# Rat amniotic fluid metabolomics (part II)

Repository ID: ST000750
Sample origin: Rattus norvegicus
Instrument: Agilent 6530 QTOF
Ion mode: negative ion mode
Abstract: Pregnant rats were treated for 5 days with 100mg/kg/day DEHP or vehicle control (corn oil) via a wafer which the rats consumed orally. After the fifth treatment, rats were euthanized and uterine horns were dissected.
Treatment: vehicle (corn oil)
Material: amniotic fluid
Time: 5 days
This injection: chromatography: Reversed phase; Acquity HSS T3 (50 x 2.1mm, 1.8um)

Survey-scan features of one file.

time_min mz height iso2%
6.97 207.050 9.5e2 -
7.00 178.976 1.6e3 -
7.00 138.020 1.4e3 -
7.00 957.968 1.1e3 -
7.02 233.043 2.1e3 -
7.03 161.047 1.2e3 -
7.09 232.915 1.8e3 -
7.09 199.020 9.8e2 -
7.12 238.931 9.7e2 -
7.13 256.954 9.9e2 -
7.16 240.084 1.3e3 -
7.17 217.023 1.1e3 -
7.26 378.917 9.9e2 -
7.26 179.055 9.3e2 -
7.31 164.928 4.7e3 -
7.31 140.986 4.4e3 -
7.36 207.051 1.0e3 -
7.36 205.066 9.7e2 -
7.37 457.115 1.2e3 -
7.38 204.066 3.1e3 -
7.40 435.104 1.6e3 -
7.40 497.071 9.4e2 -
7.41 429.087 1.8e3 -
7.41 403.093 1.9e3 -
7.46 165.032 5.1e3 -
7.46 191.020 9.7e2 -
7.47 233.019 1.7e3 -
7.49 232.915 1.7e3 -
7.49 222.989 1.1e3 -
7.51 248.961 1.8e3 -
7.51 197.023 1.3e3 -
7.51 967.003 1.4e3 -
7.55 166.924 1.8e3 -
7.56 230.955 9.1e2 -
7.57 178.973 1.2e3 -
7.58 300.902 1.0e3 -
7.61 559.157 3.1e3 43
7.61 569.185 1.7e3 -
7.61 215.034 9.7e2 -
7.62 304.913 1.7e3 -
